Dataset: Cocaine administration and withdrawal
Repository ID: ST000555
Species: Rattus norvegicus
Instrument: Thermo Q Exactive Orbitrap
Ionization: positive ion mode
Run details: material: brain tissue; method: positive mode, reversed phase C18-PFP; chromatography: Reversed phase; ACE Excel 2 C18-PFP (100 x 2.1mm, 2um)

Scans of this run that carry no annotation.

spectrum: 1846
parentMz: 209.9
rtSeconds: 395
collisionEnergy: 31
mz: [163.1, 164.0, 178.0]
intensity: [53, 59, 999]

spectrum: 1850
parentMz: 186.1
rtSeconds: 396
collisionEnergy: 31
mz: [104.0, 110.1, 111.2, 120.1, 123.2, 139.1, 140.2, 141.0, 143.0, 149.1, 151.1, 154.0, 157.1, 158.1, 167.0, 168.2, 169.1, 170.1]
intensity: [74, 596, 98, 89, 211, 194, 111, 90, 165, 133, 122, 84, 259, 90, 928, 413, 999, 645]

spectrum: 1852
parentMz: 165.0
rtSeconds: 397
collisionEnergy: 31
mz: [118.0, 132.0, 133.0, 134.0]
intensity: [88, 377, 999, 215]

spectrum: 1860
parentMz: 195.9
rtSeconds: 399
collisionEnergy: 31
mz: [164.0]
intensity: [999]

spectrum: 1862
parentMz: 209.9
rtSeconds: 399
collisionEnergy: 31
mz: [163.0, 164.0, 177.9]
intensity: [58, 62, 999]

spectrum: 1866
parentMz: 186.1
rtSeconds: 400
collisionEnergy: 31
mz: [110.1, 120.0, 123.1, 125.1, 126.1, 139.0, 140.2, 143.1, 149.2, 150.9, 153.0, 153.9, 157.1, 158.1, 167.1, 168.3, 169.1, 170.0]
intensity: [632, 89, 199, 77, 81, 120, 130, 180, 100, 140, 113, 76, 209, 74, 999, 489, 819, 685]

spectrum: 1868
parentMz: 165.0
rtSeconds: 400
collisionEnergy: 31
mz: [118.0, 132.0, 133.0, 134.0, 147.0]
intensity: [108, 464, 999, 275, 42]

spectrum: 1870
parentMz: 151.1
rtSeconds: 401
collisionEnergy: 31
mz: [93.2, 107.1, 109.1, 122.1, 123.1, 132.0, 133.0]
intensity: [90, 999, 228, 66, 300, 295, 606]

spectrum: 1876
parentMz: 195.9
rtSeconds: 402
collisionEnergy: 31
mz: [164.0]
intensity: [999]

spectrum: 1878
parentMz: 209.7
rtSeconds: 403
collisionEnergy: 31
mz: [139.1, 163.0, 164.0, 167.1, 177.9]
intensity: [63, 134, 66, 53, 999]

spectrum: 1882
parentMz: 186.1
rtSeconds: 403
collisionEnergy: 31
mz: [95.1, 104.1, 110.1, 111.1, 120.0, 123.1, 139.1, 140.1, 143.0, 149.3, 151.2, 153.1, 157.1, 158.2, 167.1, 168.2, 169.1, 170.0]
intensity: [90, 82, 521, 66, 100, 216, 181, 124, 198, 63, 172, 88, 145, 69, 906, 480, 999, 867]

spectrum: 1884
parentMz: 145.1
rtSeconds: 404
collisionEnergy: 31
mz: [85.1, 99.1, 102.1, 127.1]
intensity: [133, 283, 41, 999]

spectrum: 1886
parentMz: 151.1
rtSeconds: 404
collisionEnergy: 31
mz: [93.1, 107.1, 109.1, 122.1, 123.1, 131.4, 132.0, 133.0]
intensity: [93, 999, 247, 52, 280, 42, 354, 813]

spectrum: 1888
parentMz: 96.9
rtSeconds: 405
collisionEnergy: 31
mz: [55.2, 69.1, 79.0, 97.1]
intensity: [63, 255, 999, 40]

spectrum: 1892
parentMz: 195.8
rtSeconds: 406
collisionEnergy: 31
mz: [164.0]
intensity: [999]

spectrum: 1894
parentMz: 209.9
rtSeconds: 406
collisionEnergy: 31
mz: [163.0, 164.0, 167.1, 177.9]
intensity: [65, 70, 42, 999]

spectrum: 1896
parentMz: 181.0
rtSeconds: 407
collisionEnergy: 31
mz: [133.1, 134.1, 135.1, 149.0, 152.1, 162.2, 163.1]
intensity: [540, 999, 279, 623, 117, 99, 222]

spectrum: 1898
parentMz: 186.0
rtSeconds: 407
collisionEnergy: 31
mz: [95.1, 104.1, 110.1, 120.1, 123.1, 139.2, 140.1, 141.1, 143.0, 149.3, 151.1, 153.0, 157.1, 158.2, 167.1, 168.3, 169.0, 170.0]
intensity: [78, 112, 400, 114, 204, 157, 84, 61, 203, 64, 119, 75, 176, 67, 796, 409, 999, 943]

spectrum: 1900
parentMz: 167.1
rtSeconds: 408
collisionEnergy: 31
mz: [105.1, 107.1, 109.2, 120.2, 121.1, 123.1, 124.1, 125.1, 134.2, 134.9, 136.0, 138.1, 139.1, 140.1, 148.0, 149.0, 150.1, 152.9]
intensity: [70, 114, 59, 600, 555, 140, 51, 137, 69, 999, 56, 149, 314, 65, 100, 932, 188, 52]

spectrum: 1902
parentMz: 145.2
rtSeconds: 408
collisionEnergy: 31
mz: [85.1, 99.1, 102.0, 127.1]
intensity: [140, 285, 42, 999]

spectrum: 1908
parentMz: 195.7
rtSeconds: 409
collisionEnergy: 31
mz: [151.1, 163.1, 164.0, 177.1, 178.1]
intensity: [43, 132, 999, 56, 66]

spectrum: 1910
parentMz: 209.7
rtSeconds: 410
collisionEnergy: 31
mz: [139.2, 163.0, 164.0, 167.2, 177.9, 191.1, 192.0]
intensity: [79, 190, 69, 83, 999, 51, 62]

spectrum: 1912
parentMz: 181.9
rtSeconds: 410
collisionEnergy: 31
mz: [133.1, 134.2, 135.1, 136.1, 149.0, 153.1, 154.1, 163.1, 164.0]
intensity: [508, 999, 470, 71, 320, 44, 85, 122, 139]

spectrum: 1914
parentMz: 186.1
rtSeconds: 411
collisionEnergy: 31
mz: [77.1, 95.1, 104.2, 110.1, 120.1, 123.2, 139.1, 140.1, 142.9, 149.1, 150.6, 151.2, 157.1, 158.2, 167.1, 168.3, 169.0, 170.0]
intensity: [65, 92, 119, 381, 120, 245, 160, 101, 189, 87, 59, 95, 161, 63, 811, 438, 999, 997]

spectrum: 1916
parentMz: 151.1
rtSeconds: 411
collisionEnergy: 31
mz: [93.1, 107.1, 109.1, 122.1, 123.2, 132.0, 133.0]
intensity: [99, 999, 222, 59, 285, 862, 503]

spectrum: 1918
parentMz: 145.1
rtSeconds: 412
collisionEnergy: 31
mz: [85.1, 99.1, 102.0, 127.0]
intensity: [136, 267, 49, 999]

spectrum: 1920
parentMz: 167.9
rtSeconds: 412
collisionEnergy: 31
mz: [107.1, 121.1, 122.1, 123.1, 125.1, 135.0, 139.2, 140.1, 149.1, 150.0, 151.1]
intensity: [60, 272, 102, 83, 83, 150, 195, 117, 470, 999, 97]

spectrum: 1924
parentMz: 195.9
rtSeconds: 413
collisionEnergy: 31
mz: [151.1, 162.9, 164.0, 177.0, 178.0]
intensity: [53, 87, 999, 73, 127]

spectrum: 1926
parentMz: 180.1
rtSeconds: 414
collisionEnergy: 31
mz: [105.1, 132.1, 133.1, 134.1, 135.1, 145.1, 147.0, 148.0, 150.1, 151.0, 152.1, 161.1, 162.0, 163.1]
intensity: [58, 64, 999, 943, 237, 43, 182, 94, 70, 724, 464, 164, 607, 896]

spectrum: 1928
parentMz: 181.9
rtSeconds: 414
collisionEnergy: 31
mz: [133.2, 134.1, 135.1, 136.1, 149.0, 154.1, 163.2, 164.0]
intensity: [502, 999, 445, 68, 117, 80, 146, 168]

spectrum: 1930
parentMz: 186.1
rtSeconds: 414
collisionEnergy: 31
mz: [77.2, 95.1, 104.2, 110.1, 111.1, 120.1, 123.2, 139.2, 140.2, 143.0, 149.1, 151.2, 157.0, 158.2, 167.1, 168.3, 169.0, 170.0]
intensity: [70, 75, 91, 395, 52, 127, 244, 141, 80, 228, 86, 156, 152, 53, 729, 357, 999, 961]

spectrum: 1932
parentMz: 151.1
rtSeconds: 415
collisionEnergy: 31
mz: [93.1, 107.1, 109.2, 122.1, 123.1, 132.0, 133.0]
intensity: [93, 999, 232, 45, 292, 716, 447]

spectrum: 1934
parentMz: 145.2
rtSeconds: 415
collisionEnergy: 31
mz: [85.1, 99.1, 102.0, 127.0]
intensity: [142, 288, 54, 999]

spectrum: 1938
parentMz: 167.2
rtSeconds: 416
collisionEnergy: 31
mz: [105.1, 107.1, 109.1, 120.1, 121.1, 122.2, 123.1, 124.1, 125.2, 131.1, 135.0, 136.2, 138.2, 139.2, 140.1, 148.2, 149.1, 150.1]
intensity: [111, 148, 86, 490, 819, 59, 200, 77, 145, 58, 264, 53, 141, 374, 85, 160, 999, 399]

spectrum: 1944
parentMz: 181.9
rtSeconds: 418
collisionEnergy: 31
mz: [133.1, 134.1, 135.1, 136.2, 149.1, 153.1, 154.1, 163.2, 164.0]
intensity: [466, 999, 406, 63, 42, 41, 80, 122, 260]

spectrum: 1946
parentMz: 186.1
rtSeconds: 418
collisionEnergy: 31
mz: [77.1, 95.1, 104.1, 110.1, 111.2, 120.1, 123.2, 126.2, 139.2, 140.1, 143.1, 149.1, 151.1, 157.1, 167.1, 168.2, 169.0, 170.0]
intensity: [74, 105, 95, 392, 54, 120, 230, 55, 147, 75, 146, 65, 119, 145, 737, 431, 999, 975]

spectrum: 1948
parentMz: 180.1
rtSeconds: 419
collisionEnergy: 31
mz: [121.1, 132.2, 133.1, 134.1, 135.1, 137.1, 147.0, 148.0, 150.9, 152.1, 153.1, 161.1, 162.0, 163.0]
intensity: [45, 102, 855, 999, 231, 47, 120, 57, 672, 398, 46, 250, 593, 924]

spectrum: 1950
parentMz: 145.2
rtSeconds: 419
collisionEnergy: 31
mz: [85.1, 99.1, 102.0, 127.0]
intensity: [144, 298, 60, 999]

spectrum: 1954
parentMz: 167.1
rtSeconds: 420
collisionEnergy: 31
mz: [105.1, 107.1, 109.2, 111.1, 120.1, 121.1, 122.0, 123.2, 124.1, 125.2, 135.0, 136.1, 138.2, 139.1, 140.1, 148.2, 149.1, 150.2]
intensity: [87, 181, 47, 45, 780, 808, 54, 206, 90, 152, 110, 55, 217, 409, 64, 181, 999, 189]

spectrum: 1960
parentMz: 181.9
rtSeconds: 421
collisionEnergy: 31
mz: [133.1, 134.1, 135.2, 136.2, 154.2, 162.1, 163.2, 164.0]
intensity: [468, 999, 430, 67, 77, 42, 156, 324]

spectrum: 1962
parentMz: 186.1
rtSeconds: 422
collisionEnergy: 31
mz: [77.2, 95.0, 104.0, 110.1, 120.1, 123.2, 125.1, 126.2, 139.1, 140.1, 143.1, 149.1, 151.1, 157.1, 167.1, 168.2, 169.1, 170.1]
intensity: [71, 88, 86, 338, 124, 258, 43, 50, 127, 83, 173, 61, 101, 134, 679, 355, 999, 992]

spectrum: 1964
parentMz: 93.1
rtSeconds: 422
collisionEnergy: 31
mz: [57.1, 75.1]
intensity: [160, 999]

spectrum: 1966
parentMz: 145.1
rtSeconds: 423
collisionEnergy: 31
mz: [85.1, 99.1, 102.0, 127.0]
intensity: [153, 280, 73, 999]

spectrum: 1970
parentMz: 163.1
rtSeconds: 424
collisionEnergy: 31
mz: [89.1, 101.1, 107.1, 117.0, 119.0, 131.1, 132.1, 134.0, 135.1, 144.0, 145.1, 146.0]
intensity: [300, 65, 999, 158, 172, 40, 134, 66, 56, 118, 287, 196]

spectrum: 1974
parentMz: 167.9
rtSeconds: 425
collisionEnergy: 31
mz: [107.1, 109.1, 121.2, 122.2, 123.2, 124.1, 125.1, 139.1, 140.1, 149.1, 150.0, 151.1]
intensity: [87, 55, 236, 108, 91, 45, 91, 264, 197, 389, 999, 173]

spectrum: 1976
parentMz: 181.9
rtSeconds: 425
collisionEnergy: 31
mz: [133.2, 134.1, 135.1, 136.1, 154.1, 163.3, 164.0, 165.1]
intensity: [475, 999, 437, 71, 83, 168, 477, 44]

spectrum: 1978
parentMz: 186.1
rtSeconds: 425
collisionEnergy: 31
mz: [77.0, 95.1, 104.2, 110.1, 111.1, 120.1, 123.1, 139.2, 140.1, 143.0, 149.1, 151.1, 157.0, 158.2, 167.1, 168.3, 169.1, 170.1]
intensity: [67, 97, 102, 373, 46, 102, 230, 159, 91, 195, 61, 173, 156, 49, 725, 400, 999, 977]

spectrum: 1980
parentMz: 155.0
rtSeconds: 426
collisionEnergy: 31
mz: [81.1, 93.1, 95.1, 97.1, 99.1, 108.3, 109.1, 110.2, 111.1, 113.2, 121.1, 122.1, 123.0, 126.2, 127.2, 136.0, 137.1, 138.1]
intensity: [47, 227, 152, 47, 40, 62, 387, 105, 84, 70, 46, 175, 59, 87, 105, 523, 999, 93]

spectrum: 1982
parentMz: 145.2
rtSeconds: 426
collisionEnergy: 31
mz: [85.1, 98.3, 99.2, 102.0, 127.0]
intensity: [173, 44, 268, 90, 999]

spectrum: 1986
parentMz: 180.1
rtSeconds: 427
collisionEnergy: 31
mz: [105.1, 123.1, 132.2, 133.1, 134.1, 135.1, 145.1, 147.0, 148.1, 150.3, 151.0, 152.2, 161.1, 162.0, 163.1]
intensity: [40, 50, 80, 876, 999, 246, 51, 55, 43, 54, 424, 340, 217, 765, 986]

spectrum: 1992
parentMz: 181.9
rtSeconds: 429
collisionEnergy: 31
mz: [133.2, 134.2, 135.1, 136.1, 154.2, 163.2, 164.0]
intensity: [472, 999, 411, 53, 74, 139, 405]

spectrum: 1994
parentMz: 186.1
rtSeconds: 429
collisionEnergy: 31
mz: [77.1, 95.1, 104.1, 110.1, 120.1, 123.2, 138.2, 139.1, 140.1, 143.0, 149.1, 151.1, 157.1, 158.2, 167.1, 168.4, 169.1, 170.0]
intensity: [67, 103, 118, 365, 134, 291, 46, 148, 72, 227, 53, 151, 174, 47, 782, 661, 857, 999]

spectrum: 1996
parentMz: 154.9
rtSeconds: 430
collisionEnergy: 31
mz: [93.2, 95.2, 99.2, 108.1, 109.1, 110.1, 111.2, 113.2, 119.1, 121.1, 122.1, 123.1, 126.1, 127.1, 136.0, 137.1, 138.1]
intensity: [184, 120, 51, 62, 359, 107, 41, 80, 46, 46, 174, 60, 89, 108, 595, 999, 55]

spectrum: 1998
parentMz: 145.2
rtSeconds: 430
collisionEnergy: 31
mz: [85.1, 99.1, 102.0, 127.0]
intensity: [183, 256, 86, 999]

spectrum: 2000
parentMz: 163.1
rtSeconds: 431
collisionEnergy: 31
mz: [89.1, 101.2, 107.1, 117.1, 119.0, 121.2, 132.1, 134.0, 135.1, 136.0, 144.2, 145.1, 146.0, 147.1]
intensity: [290, 66, 999, 193, 192, 47, 75, 70, 101, 55, 80, 358, 545, 48]

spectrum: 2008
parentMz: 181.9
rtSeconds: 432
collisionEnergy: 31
mz: [133.2, 134.1, 135.1, 136.2, 154.1, 163.2, 164.0]
intensity: [484, 999, 424, 68, 70, 142, 339]

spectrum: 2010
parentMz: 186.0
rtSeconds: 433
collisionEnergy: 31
mz: [77.1, 95.1, 104.1, 110.2, 120.0, 123.2, 138.1, 139.1, 142.9, 149.1, 151.2, 153.2, 157.1, 158.1, 167.1, 168.2, 169.1, 170.1]
intensity: [58, 95, 115, 416, 141, 226, 57, 185, 207, 65, 106, 62, 190, 57, 804, 433, 913, 999]

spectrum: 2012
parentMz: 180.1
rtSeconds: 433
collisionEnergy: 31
mz: [105.1, 121.1, 123.2, 132.1, 133.1, 134.1, 135.1, 137.0, 138.1, 147.0, 151.0, 152.1, 161.0, 162.0, 163.1]
intensity: [57, 41, 43, 74, 802, 722, 192, 40, 47, 61, 544, 375, 195, 715, 999]

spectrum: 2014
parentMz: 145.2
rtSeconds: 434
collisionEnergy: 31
mz: [85.1, 98.2, 99.1, 102.0, 127.0]
intensity: [191, 40, 271, 79, 999]

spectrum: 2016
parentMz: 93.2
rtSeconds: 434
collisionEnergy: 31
mz: [57.1, 75.1]
intensity: [110, 999]

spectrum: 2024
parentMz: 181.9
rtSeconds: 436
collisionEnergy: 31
mz: [133.1, 134.1, 135.1, 136.1, 154.1, 163.2, 164.0]
intensity: [432, 999, 424, 65, 66, 159, 425]

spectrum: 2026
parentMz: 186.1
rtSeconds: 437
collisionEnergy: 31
mz: [77.1, 95.0, 104.1, 110.1, 120.1, 123.1, 138.2, 139.1, 140.1, 143.1, 151.1, 153.0, 157.1, 158.1, 167.1, 168.2, 169.1, 170.0]
intensity: [56, 89, 118, 344, 116, 208, 47, 144, 66, 147, 114, 53, 156, 54, 651, 410, 954, 999]

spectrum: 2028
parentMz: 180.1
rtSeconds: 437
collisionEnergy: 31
mz: [105.2, 123.2, 132.1, 133.1, 134.1, 135.2, 145.0, 147.0, 150.1, 151.0, 152.1, 153.2, 161.2, 162.0, 163.1]
intensity: [68, 57, 101, 847, 936, 256, 46, 94, 40, 463, 406, 52, 262, 677, 999]

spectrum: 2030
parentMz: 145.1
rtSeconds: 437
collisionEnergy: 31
mz: [85.1, 98.3, 99.1, 102.1, 127.0]
intensity: [182, 52, 268, 80, 999]

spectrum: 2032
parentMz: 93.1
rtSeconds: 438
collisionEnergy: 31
mz: [57.2, 75.1]
intensity: [122, 999]

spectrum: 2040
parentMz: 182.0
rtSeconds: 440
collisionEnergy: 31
mz: [133.2, 134.1, 135.1, 136.2, 154.2, 163.3, 164.0]
intensity: [463, 999, 416, 70, 70, 155, 380]

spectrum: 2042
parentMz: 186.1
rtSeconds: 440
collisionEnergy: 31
mz: [77.1, 95.1, 104.2, 110.1, 111.2, 120.1, 123.2, 139.2, 140.1, 142.9, 149.1, 151.1, 153.1, 157.1, 167.1, 168.2, 169.0, 170.0]
intensity: [67, 89, 101, 428, 55, 112, 197, 149, 80, 185, 73, 164, 57, 163, 776, 472, 999, 960]

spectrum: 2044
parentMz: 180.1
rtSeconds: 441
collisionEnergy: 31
mz: [123.1, 132.3, 133.1, 134.1, 135.1, 145.2, 147.0, 150.9, 152.1, 161.1, 162.0, 163.0]
intensity: [40, 87, 727, 844, 199, 48, 64, 380, 279, 170, 612, 999]

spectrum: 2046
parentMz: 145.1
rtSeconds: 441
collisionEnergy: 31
mz: [85.2, 98.2, 99.1, 102.0, 126.0, 127.1]
intensity: [229, 46, 270, 73, 44, 999]

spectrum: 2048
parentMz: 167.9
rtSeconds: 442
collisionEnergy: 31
mz: [105.0, 107.1, 109.2, 121.1, 122.1, 123.1, 124.0, 125.2, 126.2, 136.0, 139.1, 140.1, 149.1, 150.0, 151.2]
intensity: [74, 107, 70, 371, 156, 150, 46, 98, 60, 54, 277, 240, 572, 999, 184]

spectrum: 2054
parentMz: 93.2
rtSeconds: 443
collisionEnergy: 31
mz: [57.1, 75.1]
intensity: [124, 999]

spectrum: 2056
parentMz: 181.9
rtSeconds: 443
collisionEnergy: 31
mz: [133.1, 134.1, 135.1, 136.1, 154.1, 163.3, 164.0]
intensity: [484, 999, 404, 64, 67, 146, 211]

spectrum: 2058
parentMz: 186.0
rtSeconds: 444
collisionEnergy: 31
mz: [77.1, 95.2, 104.1, 110.1, 120.1, 123.2, 139.2, 140.2, 142.9, 149.1, 151.1, 153.1, 157.1, 158.2, 167.1, 168.2, 169.0, 170.1]
intensity: [74, 110, 94, 422, 119, 219, 149, 77, 200, 57, 160, 53, 159, 50, 841, 416, 923, 999]

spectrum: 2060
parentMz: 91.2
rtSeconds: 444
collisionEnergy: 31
mz: [73.1]
intensity: [999]
